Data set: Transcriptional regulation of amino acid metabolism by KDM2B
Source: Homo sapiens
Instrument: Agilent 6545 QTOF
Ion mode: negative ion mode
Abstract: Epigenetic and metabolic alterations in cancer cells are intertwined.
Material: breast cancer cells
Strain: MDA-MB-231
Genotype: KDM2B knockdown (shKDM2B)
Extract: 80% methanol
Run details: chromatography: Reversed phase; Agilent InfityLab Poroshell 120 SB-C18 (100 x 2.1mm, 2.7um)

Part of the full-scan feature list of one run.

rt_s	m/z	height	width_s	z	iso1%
548	289.1023	9.2e4	2	1	14
548	343.1406	5.0e4	6	1	20
549	237.0352	6.1e4	96	-	-
549	616.2430	4.8e4	7	2	61
549	560.2336	7.6e4	5	2	69
550	342.2396	6.1e4	5	1	16
551	231.0872	1.1e5	5	-	-
551	442.2671	2.8e5	4	1	22
552	1078.0468	5.4e4	4	2	124
552	289.1292	5.3e4	6	-	-
552	313.0316	3.7e4	13	-	-
552	307.0412	3.1e5	94	-	-
553	462.1920	3.5e4	5	1	21
553	143.0701	5.2e4	72	-	-
554	144.0654	3.2e5	5	-	-
554	513.1558	2.5e5	5	1	23
554	247.0010	2.4e5	83	-	-
554	234.0256	6.9e4	9	-	-
554	415.0744	4.8e4	5	1	21
554	281.0460	4.2e4	4	-	-
555	173.0810	2.0e5	6	-	-
555	256.1553	5.5e4	6	-	-
555	438.1344	4.3e4	4	1	23
555	401.0786	3.7e4	5	-	-
556	192.0481	1.1e5	5	-	-
556	795.3180	5.6e4	5	2	79
556	281.0054	3.8e4	25	-	-
556	379.5880	5.6e4	4	-	-
556	190.0375	3.8e4	5	-	-
556	335.1075	3.7e4	4	-	-
557	171.1019	3.4e4	13	-	-
557	259.1185	4.9e4	24	-	-
558	779.4329	4.8e4	5	1	47
561	351.0086	9.5e4	24	-	-
562	276.9918	3.2e5	154	-	-
562	513.1559	3.0e5	6	1	27
562	173.0447	8.1e4	122	-	-
562	289.0118	7.3e4	97	-	-
563	189.1122	1.2e5	5	-	-
563	243.1235	7.9e4	9	-	-
563	345.0858	6.4e4	4	-	-
563	283.0211	5.4e4	101	-	-
563	258.1714	6.2e4	5	-	-
564	375.1001	7.4e4	5	1	21
564	299.0165	5.7e4	198	-	-
564	265.0325	5.3e4	137	-	-
564	387.0787	1.5e5	8	-	-
564	317.0064	7.9e4	198	-	-
564	419.0896	7.9e4	4	1	21
564	321.0179	7.5e4	50	-	-
564	297.1347	7.2e4	4	1	18
564	703.2115	5.8e4	3	1	34
564	267.0105	4.6e4	63	-	-
564	496.0249	4.4e4	5	1	46
564	142.9896	4.1e4	7	-	-
564	659.2237	3.4e4	4	1	35
565	273.1250	6.3e4	4	-	-
565	479.1605	1.1e5	4	1	27
565	334.9974	6.9e4	106	-	-
565	185.0812	3.6e4	6	-	-
566	364.1884	1.8e5	4	1	20
566	350.0522	4.4e4	78	-	-
566	244.1551	3.3e4	5	-	-
568	493.2675	3.5e4	4	-	-
568	200.1285	1.3e5	6	-	-
568	1051.5295	8.8e4	3	2	93
568	315.1446	6.7e4	6	1	17
569	206.9882	7.4e4	96	-	-
569	283.0213	6.4e4	9	-	-
569	265.0108	4.7e4	5	-	-
570	273.1346	4.1e4	5	-	-
570	281.0458	4.1e4	15	-	-
570	164.8350	8.3e4	7	-	-
571	143.0701	3.6e4	4	-	-
571	609.2595	1.2e5	4	2	61
572	375.1001	1.3e5	5	1	22
572	453.0422	4.1e4	7	1	25
572	615.2316	3.8e4	4	1	50
573	202.0376	6.1e4	111	-	-
574	659.2237	6.9e4	4	1	39
574	405.0007	4.1e4	80	-	-
574	142.0497	3.5e4	7	-	-
574	373.0842	2.1e5	5	1	20
574	513.1559	2.1e5	5	1	24
574	387.0782	1.7e5	5	1	21
574	209.0035	1.6e5	211	-	-
574	333.0185	1.1e5	54	-	-
574	451.0272	9.5e4	5	1	19
574	703.2109	9.3e4	3	1	39
574	273.1250	7.1e4	4	-	-
574	258.1712	6.1e4	4	-	-
574	435.0542	4.8e4	5	-	-
574	377.0974	4.1e4	2	-	-
574	192.0480	4.1e4	2	-	-
575	331.0229	6.1e4	121	-	-
576	269.0055	6.3e4	159	-	-
576	265.0324	5.6e4	24	-	-
576	271.1187	4.6e4	85	-	-
576	454.1118	4.4e4	4	-	-
577	281.0454	3.7e4	5	-	-
